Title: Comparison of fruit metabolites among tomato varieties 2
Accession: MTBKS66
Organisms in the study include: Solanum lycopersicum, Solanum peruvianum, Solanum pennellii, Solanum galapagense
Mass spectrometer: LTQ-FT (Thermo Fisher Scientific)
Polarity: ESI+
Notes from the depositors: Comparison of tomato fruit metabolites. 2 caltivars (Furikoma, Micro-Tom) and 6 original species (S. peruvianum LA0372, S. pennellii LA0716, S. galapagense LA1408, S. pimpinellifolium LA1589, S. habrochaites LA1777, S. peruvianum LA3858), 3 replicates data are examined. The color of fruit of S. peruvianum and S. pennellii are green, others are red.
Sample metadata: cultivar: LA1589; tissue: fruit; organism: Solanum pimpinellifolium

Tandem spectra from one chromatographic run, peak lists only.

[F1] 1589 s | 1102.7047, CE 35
#mass/charge	I(rel)
485.283	12
486.274	19
487.433	9
607.327	8
608.382	13
632.430	8
647.345	22
648.221	31
665.237	71
666.274	100
892.338	11
893.269	13
1044.407	17
1084.401	46

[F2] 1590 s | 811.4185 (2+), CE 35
#mass/charge	I(rel)
666.195	12
680.251	58
681.041	12
722.966	16
736.762	100
737.489	38
788.292	21
789.045	8
793.995	9
1066.442	7
1164.565	8
1165.538	19
1166.490	8
1222.487	11

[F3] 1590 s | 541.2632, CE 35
#mass/charge	I(rel)
404.695	6
456.165	9
476.074	4
482.084	11
483.882	6
489.124	10
491.335	100
498.265	9
509.671	68
510.365	8
524.210	5
525.627	65
529.052	3
533.235	7

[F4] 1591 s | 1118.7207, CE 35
#mass/charge	I(rel)
423.095	25
452.073	25
485.926	41
515.182	43
576.143	14
701.147	55
828.374	42
852.214	33
862.189	41
920.391	47
925.435	21
1082.772	41
1100.511	100

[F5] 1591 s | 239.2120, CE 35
#mass/charge	I(rel)
143.092	8
146.103	7
158.972	8
163.095	16
166.993	12
171.111	7
193.118	34
197.085	38
203.220	38
207.085	11
216.987	15
221.238	100
222.278	7
232.824	14

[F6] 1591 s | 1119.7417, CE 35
#mass/charge	I(rel)
456.837	15
600.391	29
672.656	13
743.824	14
794.312	22
795.633	25
851.805	16
902.367	16
903.687	68
957.213	100
967.219	18
999.452	16
1023.784	14
1101.377	50

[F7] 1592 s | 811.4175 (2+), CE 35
#mass/charge	I(rel)
666.440	10
680.240	38
680.916	11
722.980	18
728.109	4
736.943	100
788.531	18
793.604	7
995.442	5
1066.519	7
1164.492	5
1165.482	18
1166.571	6
1222.570	7

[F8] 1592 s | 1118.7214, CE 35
#mass/charge	I(rel)
431.375	7
666.231	16
794.659	27
848.985	12
954.448	41
956.476	100
968.486	31
971.585	21
1100.474	16

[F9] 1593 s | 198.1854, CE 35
#mass/charge	I(rel)
71.085	8
81.111	62
97.130	100
100.140	34
107.106	55
109.142	14
110.103	8
111.117	44
123.114	9
125.071	13
128.140	31
135.098	13
139.121	11
152.076	8

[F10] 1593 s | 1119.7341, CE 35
#mass/charge	I(rel)
616.855	37
620.032	27
715.670	24
795.414	79
835.782	26
841.628	35
861.291	23
868.915	34
939.343	72
945.305	35
957.378	100
1083.542	43
1100.998	46
1101.611	23

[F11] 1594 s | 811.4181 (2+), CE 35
#mass/charge	I(rel)
666.448	11
680.453	54
722.847	7
723.462	4
728.131	5
736.949	100
737.978	4
788.479	18
793.653	10
1066.410	5
1164.502	7
1165.524	15
1166.493	4
1222.595	5

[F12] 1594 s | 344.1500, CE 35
#mass/charge	I(rel)
145.105	7
177.103	100

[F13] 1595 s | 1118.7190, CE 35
#mass/charge	I(rel)
357.311	19
499.911	41
581.598	48
758.436	21
774.719	30
779.308	31
793.378	87
794.513	100
858.582	31
938.766	20
956.204	66
971.618	40
1095.869	33
1099.583	27

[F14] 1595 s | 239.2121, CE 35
#mass/charge	I(rel)
123.079	15
124.908	8
133.084	58
168.164	11
176.194	8
195.141	32
201.837	11
203.251	42
204.128	22
208.133	34
209.189	19
211.004	54
218.233	23
221.137	100

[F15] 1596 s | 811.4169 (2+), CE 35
#mass/charge	I(rel)
666.170	12
680.364	55
722.829	9
728.061	5
736.327	12
736.986	100
737.910	6
788.546	21
793.733	8
1066.423	6
1164.543	8
1165.519	19
1166.582	6
1222.501	9

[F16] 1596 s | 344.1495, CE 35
#mass/charge	I(rel)
145.122	6
177.072	100

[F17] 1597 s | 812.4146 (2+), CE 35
#mass/charge	I(rel)
667.130	12
680.542	35
681.430	43
723.299	11
724.005	10
728.991	6
737.110	53
737.941	100
789.447	27
794.701	11
1165.663	14
1166.597	14
1167.578	12
1224.496	7

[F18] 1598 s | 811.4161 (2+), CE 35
#mass/charge	I(rel)
666.486	11
680.280	47
680.945	15
722.789	8
723.470	6
736.366	14
736.975	100
737.892	6
788.546	23
1066.392	7
1164.495	9
1165.530	18
1166.568	7
1222.614	8

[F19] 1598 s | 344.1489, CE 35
#mass/charge	I(rel)
145.105	8
177.080	100

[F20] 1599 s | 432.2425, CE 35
#mass/charge	I(rel)
139.068	34
155.076	16
172.907	67
184.166	11
211.236	10
293.236	56
311.074	67
318.775	11
326.345	14
354.676	24
396.275	25
414.154	100
415.050	31
423.199	43

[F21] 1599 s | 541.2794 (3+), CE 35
#mass/charge	I(rel)
474.818	3
482.256	3
491.364	22
497.944	8
509.708	12
525.499	12
583.262	2
626.371	2
679.789	5
680.406	4
736.305	100
736.918	69

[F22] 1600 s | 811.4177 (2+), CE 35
#mass/charge	I(rel)
666.136	8
680.253	43
681.039	16
722.736	12
728.084	6
736.830	100
737.568	25
788.566	22
793.865	8
1066.426	5
1164.452	8
1165.518	20
1166.623	6
1222.493	5

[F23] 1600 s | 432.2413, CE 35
#mass/charge	I(rel)
139.128	11
155.173	27
172.969	61
274.188	18
293.343	59
303.225	21
311.315	36
354.272	13
381.184	15
388.219	22
408.814	10
414.341	100
415.487	60
423.059	15

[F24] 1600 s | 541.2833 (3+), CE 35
#mass/charge	I(rel)
481.965	2
491.317	15
497.743	4
509.577	9
525.504	5
582.940	2
680.085	5
736.519	100
737.511	3

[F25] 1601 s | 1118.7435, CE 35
#mass/charge	I(rel)
610.316	10
617.235	15
618.055	40
662.528	10
794.493	18
827.338	55
863.490	27
938.082	30
956.396	33
967.327	100
988.979	43
1018.660	29
1100.299	38

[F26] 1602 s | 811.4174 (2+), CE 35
#mass/charge	I(rel)
666.298	16
680.255	50
680.988	15
722.929	13
727.889	4
736.849	100
737.513	27
788.500	23
793.586	11
1066.460	7
1164.464	8
1165.532	18
1166.567	6
1222.528	9

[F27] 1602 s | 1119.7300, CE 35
#mass/charge	I(rel)
661.668	15
719.894	25
736.305	11
777.351	27
794.326	30
795.315	24
871.047	10
939.078	30
957.315	100
972.340	47
988.978	23
1057.666	20
1075.315	19
1101.386	34

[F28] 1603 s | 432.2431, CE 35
#mass/charge	I(rel)
183.995	9
260.237	6
274.277	9
293.241	53
304.225	7
311.144	11
326.964	9
355.098	6
372.409	4
396.449	8
411.195	6
414.228	100
415.307	58
422.656	19

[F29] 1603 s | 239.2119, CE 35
#mass/charge	I(rel)
89.036	8
133.101	32
135.940	13
151.137	19
168.089	12
183.017	17
193.125	27
197.201	45
203.063	16
204.026	18
208.142	64
209.105	12
221.120	100
221.956	22

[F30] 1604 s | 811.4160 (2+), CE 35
#mass/charge	I(rel)
665.854	5
666.588	11
680.357	56
723.033	12
736.439	21
737.095	100
788.341	16
789.062	5
793.554	9
1065.438	5
1066.491	6
1164.465	7
1165.519	17
1222.545	8

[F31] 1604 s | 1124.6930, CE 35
#mass/charge	I(rel)
995.519	7
1038.726	3
1066.521	100
1067.611	5
1096.587	3
1106.596	25

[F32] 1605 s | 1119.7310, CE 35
#mass/charge	I(rel)
581.340	21
590.302	26
777.212	24
778.257	13
795.452	57
828.359	13
887.480	19
956.541	35
957.531	100
972.620	18
1014.948	33
1083.487	22
1087.854	22
1101.561	46

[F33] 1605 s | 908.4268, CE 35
#mass/charge	I(rel)
566.340	24
584.381	99
728.326	8
746.186	100
890.182	11

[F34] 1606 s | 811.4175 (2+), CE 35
#mass/charge	I(rel)
666.235	13
680.270	52
681.069	17
722.830	13
727.989	5
736.733	100
737.456	37
788.500	29
793.684	11
802.150	5
1066.501	7
1164.536	11
1165.502	19
1222.553	9

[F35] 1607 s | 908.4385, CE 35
#mass/charge	I(rel)
566.381	20
584.299	75
710.408	3
728.436	9
746.190	100
890.247	8

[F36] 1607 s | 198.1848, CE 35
#mass/charge	I(rel)
79.094	17
81.080	38
83.087	100
86.016	17
93.081	31
97.100	73
100.059	36
107.111	58
111.054	21
114.068	23
121.106	48
125.124	18
128.108	20
180.094	22

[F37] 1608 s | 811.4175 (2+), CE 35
#mass/charge	I(rel)
666.209	13
680.250	48
680.992	15
722.992	12
736.789	100
737.528	22
788.280	17
788.961	6
793.653	10
1066.403	8
1164.479	9
1165.463	19
1166.453	6
1222.577	6

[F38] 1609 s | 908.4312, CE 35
#mass/charge	I(rel)
566.282	20
584.345	78
728.358	7
746.203	100
890.207	9

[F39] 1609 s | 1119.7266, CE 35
#mass/charge	I(rel)
582.433	12
759.471	9
795.244	54
801.380	10
809.220	6
828.639	6
851.614	8
868.941	6
921.249	7
938.971	6
957.457	100
1068.968	10
1083.724	6
1101.219	20

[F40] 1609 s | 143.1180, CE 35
#mass/charge	I(rel)
71.092	4
97.059	10
101.960	25
115.124	6
125.075	100
134.160	6

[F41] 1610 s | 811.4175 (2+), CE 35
#mass/charge	I(rel)
666.491	12
680.203	46
681.038	11
723.011	17
728.515	5
736.758	100
737.558	31
788.479	27
793.678	10
1065.604	6
1164.458	8
1165.529	22
1166.542	6
1222.463	7

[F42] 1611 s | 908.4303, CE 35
#mass/charge	I(rel)
566.379	22
584.251	80
728.375	8
746.232	100
890.248	9

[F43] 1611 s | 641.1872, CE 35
#mass/charge	I(rel)
195.115	11
206.975	19
260.256	6
369.114	20
397.228	30
429.296	100
448.215	29
479.190	14
597.196	18
605.044	10
609.205	29
613.311	80
614.448	18
623.110	65

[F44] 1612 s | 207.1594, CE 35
#mass/charge	I(rel)
89.051	26
133.140	49
145.159	35
151.085	100
175.048	4
189.195	7

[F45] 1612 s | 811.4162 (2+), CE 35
#mass/charge	I(rel)
666.252	8
680.214	53
680.995	20
722.765	14
728.137	6
736.732	100
737.485	35
788.568	23
794.091	10
1066.534	8
1164.625	11
1165.587	17
1166.602	6
1222.550	9

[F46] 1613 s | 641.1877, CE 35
#mass/charge	I(rel)
206.949	23
260.180	9
273.162	9
369.019	23
397.223	32
429.295	90
448.118	27
479.241	17
597.146	19
605.037	10
609.371	26
613.171	96
613.997	10
623.140	100

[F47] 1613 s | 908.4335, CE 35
#mass/charge	I(rel)
566.327	17
584.258	81
728.248	6
746.171	100
890.313	10

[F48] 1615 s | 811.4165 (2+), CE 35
#mass/charge	I(rel)
666.278	14
679.812	9
680.475	44
722.945	13
736.834	100
737.520	25
788.506	25
793.594	13
1065.463	4
1066.500	8
1164.589	8
1165.532	17
1166.592	5
1222.585	8

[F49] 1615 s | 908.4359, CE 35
#mass/charge	I(rel)
566.382	21
584.308	89
710.242	2
728.361	9
746.202	100
890.184	9

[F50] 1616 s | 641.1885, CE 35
#mass/charge	I(rel)
195.123	13
207.195	15
292.205	11
369.210	15
397.269	24
429.267	100
448.281	33
466.331	9
478.879	13
597.144	15
609.406	26
613.217	68
614.275	16
623.166	67

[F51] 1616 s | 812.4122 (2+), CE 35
#mass/charge	I(rel)
667.138	15
680.560	40
681.342	38
682.012	9
723.126	10
724.074	13
729.238	8
736.987	55
737.916	100
789.331	23
794.788	13
1165.459	10
1166.480	12
1167.498	14

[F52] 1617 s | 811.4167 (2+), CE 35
#mass/charge	I(rel)
666.266	15
680.235	53
680.994	15
722.942	15
727.750	5
736.778	100
737.457	36
788.530	25
793.576	11
1066.487	8
1164.492	8
1165.538	21
1166.556	5
1222.525	8

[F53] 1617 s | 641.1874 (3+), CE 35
#mass/charge	I(rel)
207.163	11
260.290	11
292.255	7
369.054	19
397.086	22
429.250	100
448.249	23
479.188	22
597.107	18
608.351	8
609.355	24
613.248	80
614.147	10
623.154	74

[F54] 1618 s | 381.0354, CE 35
#mass/charge	I(rel)
311.945	31
312.969	100

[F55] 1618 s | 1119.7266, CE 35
#mass/charge	I(rel)
486.073	7
549.339	21
596.188	5
691.406	8
697.594	12
795.249	48
856.200	6
885.216	7
921.580	24
939.386	15
957.278	100
1083.424	15
1101.394	10

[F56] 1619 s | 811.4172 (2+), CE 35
#mass/charge	I(rel)
666.222	16
679.762	12
680.488	55
722.809	15
736.298	17
736.906	100
737.516	29
788.278	18
789.087	11
793.788	16
1066.462	9
1164.495	10
1165.494	24
1222.569	8

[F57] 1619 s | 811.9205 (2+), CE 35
#mass/charge	I(rel)
666.671	14
680.193	19
680.970	41
723.248	11
728.195	5
736.679	31
737.435	100
788.876	25
794.127	11
1067.508	7
1164.539	6
1165.531	12
1166.543	16
1223.543	6

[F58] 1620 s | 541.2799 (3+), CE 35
#mass/charge	I(rel)
482.140	2
491.390	12
497.892	4
509.730	9
525.726	7
679.757	2
680.429	2
736.521	100

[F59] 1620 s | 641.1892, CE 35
#mass/charge	I(rel)
195.090	20
207.204	11
369.184	19
397.227	18
429.304	100
436.131	12
448.352	35
466.256	9
479.010	26
597.343	15
609.263	23
613.329	68
622.591	15
623.258	64

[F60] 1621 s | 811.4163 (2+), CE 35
#mass/charge	I(rel)
666.219	11
680.186	54
680.893	10
722.823	15
736.768	100
737.462	35
788.541	27
793.392	5
794.046	9
1066.417	7
1164.498	9
1165.549	16
1166.545	5
1222.595	9

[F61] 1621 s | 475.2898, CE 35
#mass/charge	I(rel)
243.296	3
277.270	11
279.308	26
295.231	53
297.213	36
313.195	100
319.238	4
337.271	6
355.259	4
403.268	5
421.236	5
439.285	5
457.278	6
465.941	2

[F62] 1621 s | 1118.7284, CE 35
#mass/charge	I(rel)
678.979	28
776.337	25
794.107	100
869.040	6
938.182	53
956.464	33
1060.147	23
1068.218	19
1083.375	14
1086.088	14

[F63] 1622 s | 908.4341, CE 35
#mass/charge	I(rel)
566.269	15
584.263	87
728.232	8
746.184	100
890.285	9

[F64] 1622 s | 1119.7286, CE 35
#mass/charge	I(rel)
437.083	29
598.859	29
679.973	41
686.837	34
794.410	39
795.432	100
842.833	21
850.355	25
893.624	55
913.458	26
955.628	26
957.437	14
1087.695	23
1100.578	30

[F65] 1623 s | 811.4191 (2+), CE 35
#mass/charge	I(rel)
666.580	15
680.244	56
681.077	19
722.877	18
728.337	8
736.753	100
737.512	47
788.400	17
794.159	7
1066.489	9
1164.821	12
1165.647	14
1166.653	7
1222.582	9

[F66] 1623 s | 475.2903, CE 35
#mass/charge	I(rel)
261.157	5
277.327	9
279.311	27
295.228	53
297.142	38
313.145	100
319.275	6
337.255	4
354.723	3
403.274	4
421.269	11
439.115	5
457.150	11
465.766	5

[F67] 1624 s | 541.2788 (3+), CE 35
#mass/charge	I(rel)
482.037	2
491.319	13
497.731	3
509.800	9
525.573	5
582.798	2
680.085	5
736.585	100

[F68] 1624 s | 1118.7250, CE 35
#mass/charge	I(rel)
588.669	21
647.545	32
689.531	17
794.609	34
798.285	29
853.191	27
871.920	24
956.339	24
972.534	15
979.508	33
989.596	24
1018.543	34
1074.606	14
1100.318	100

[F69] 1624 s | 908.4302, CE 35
#mass/charge	I(rel)
566.307	18
584.300	89
728.323	7
746.206	100
890.159	12

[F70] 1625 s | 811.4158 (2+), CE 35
#mass/charge	I(rel)
665.728	3
666.494	9
680.362	47
681.385	4
722.963	16
736.955	100
738.003	5
788.491	21
793.670	8
1066.441	5
1164.441	8
1165.529	16
1166.503	6
1222.530	7

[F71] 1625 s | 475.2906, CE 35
#mass/charge	I(rel)
261.113	3
277.242	9
279.318	30
295.174	57
297.253	40
313.215	100
319.179	5
337.306	3
403.118	2
421.211	10
438.707	3
439.328	5
457.202	8
465.932	9

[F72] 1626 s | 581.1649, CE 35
#mass/charge	I(rel)
165.149	10
195.139	14
273.113	100
291.172	39
309.055	72
315.180	33
339.182	7
367.346	7
368.243	16
380.989	18
443.059	9
545.031	7
548.221	6
563.166	20

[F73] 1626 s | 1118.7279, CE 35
#mass/charge	I(rel)
464.424	43
530.461	26
560.140	43
685.410	42
759.153	29
794.084	29
802.559	85
891.517	70
936.252	29
956.373	100
957.168	42
962.377	50
1064.361	68
1074.193	95

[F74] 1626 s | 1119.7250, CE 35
#mass/charge	I(rel)
480.375	13
705.581	18
761.725	14
794.981	21
809.123	10
820.779	12
826.709	9
933.734	11
957.184	100
962.323	9
987.450	18
993.108	11
1075.511	24
1101.383	16

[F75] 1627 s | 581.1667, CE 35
#mass/charge	I(rel)
165.092	7
195.062	11
273.115	100
291.166	32
309.103	58
315.128	34
339.160	6
367.323	5
368.270	8
381.030	14
399.121	8
455.049	5
544.998	6
563.028	21

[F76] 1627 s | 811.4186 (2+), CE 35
#mass/charge	I(rel)
666.521	10
680.414	59
722.984	18
728.108	7
736.471	22
737.075	100
788.496	17
789.356	5
793.673	10
1065.409	7
1066.446	7
1164.482	8
1165.477	21
1222.688	7

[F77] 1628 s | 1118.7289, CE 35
#mass/charge	I(rel)
655.483	23
671.217	16
794.331	73
818.334	28
824.075	11
827.322	14
902.241	19
954.957	12
956.393	100
957.472	27
1064.528	17
1074.180	34
1082.432	25
1100.774	21

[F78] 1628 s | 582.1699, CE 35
#mass/charge	I(rel)
195.191	13
273.105	100
274.171	87
291.142	34
292.166	30
309.092	58
310.027	49
315.055	25
316.042	32
340.142	13
382.240	24
444.244	12
546.121	14
563.857	70

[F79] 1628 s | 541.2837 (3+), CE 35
#mass/charge	I(rel)
491.302	13
498.009	4
509.689	9
525.734	5
582.675	3
680.086	6
736.507	100
737.428	3

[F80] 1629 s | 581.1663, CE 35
#mass/charge	I(rel)
165.157	11
195.121	15
273.075	100
291.132	41
309.039	74
315.131	38
339.243	8
368.359	5
381.182	18
399.052	11
443.159	6
544.954	5
562.544	5
563.165	18

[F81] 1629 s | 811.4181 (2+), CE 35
#mass/charge	I(rel)
666.275	14
680.349	67
722.953	14
728.498	6
736.425	23
737.175	100
788.348	18
789.126	6
793.686	9
1066.446	6
1164.478	10
1165.455	18
1166.467	7
1222.573	9

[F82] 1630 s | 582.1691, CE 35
#mass/charge	I(rel)
165.126	23
195.079	18
195.998	11
273.008	100
274.156	94
291.185	34
292.202	50
309.049	90
310.032	69
315.148	21
316.242	32
382.076	24
420.244	12
563.970	62

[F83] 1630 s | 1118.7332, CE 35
#mass/charge	I(rel)
395.047	5
561.100	5
567.246	14
649.226	9
674.585	7
729.395	5
751.458	5
763.208	6
776.551	7
794.336	87
884.639	6
902.484	4
920.401	9
956.281	100

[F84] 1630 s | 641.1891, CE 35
#mass/charge	I(rel)
207.045	28
273.128	3
315.124	3
351.095	3
369.142	9
397.197	5
429.249	20
448.232	6
479.167	4
597.221	4
609.304	6
613.218	18
622.635	17
623.243	100

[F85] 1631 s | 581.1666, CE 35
#mass/charge	I(rel)
165.114	13
195.039	15
273.139	100
291.057	38
309.207	62
315.126	31
351.234	6
363.163	7
368.267	7
381.148	16
399.110	6
443.114	5
454.854	5
562.978	22

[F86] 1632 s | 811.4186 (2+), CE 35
#mass/charge	I(rel)
666.221	17
680.267	48
681.032	15
723.018	18
736.812	100
737.458	34
788.349	14
789.096	9
793.644	9
1066.468	7
1164.550	9
1165.559	19
1166.536	7
1222.509	8

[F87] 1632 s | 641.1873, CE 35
#mass/charge	I(rel)
207.088	39
273.242	4
315.099	7
351.179	4
369.088	17
397.139	4
429.207	17
448.236	6
479.141	5
597.172	4
604.980	5
609.186	7
613.262	20
623.078	100

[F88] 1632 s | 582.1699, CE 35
#mass/charge	I(rel)
165.039	21
195.121	21
273.122	100
274.260	93
291.161	42
292.123	35
309.097	98
310.063	64
315.174	35
316.250	23
382.179	15
400.246	17
549.426	15
563.910	78

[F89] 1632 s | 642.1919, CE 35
#mass/charge	I(rel)
207.130	14
208.103	19
352.096	9
369.107	10
370.012	8
398.336	7
429.253	7
430.224	19
449.350	8
479.045	5
480.185	5
610.321	7
614.258	17
624.117	100

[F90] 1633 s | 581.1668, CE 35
#mass/charge	I(rel)
165.178	9
195.090	11
273.113	100
291.194	34
309.064	62
315.115	30
339.239	5
363.143	6
368.272	8
381.173	13
399.241	5
443.160	5
544.995	7
562.989	20

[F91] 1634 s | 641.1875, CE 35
#mass/charge	I(rel)
195.052	5
207.127	42
271.098	4
315.236	4
351.072	6
369.098	21
397.260	9
429.298	26
448.347	9
479.174	5
597.309	4
609.375	8
613.303	23
623.156	100
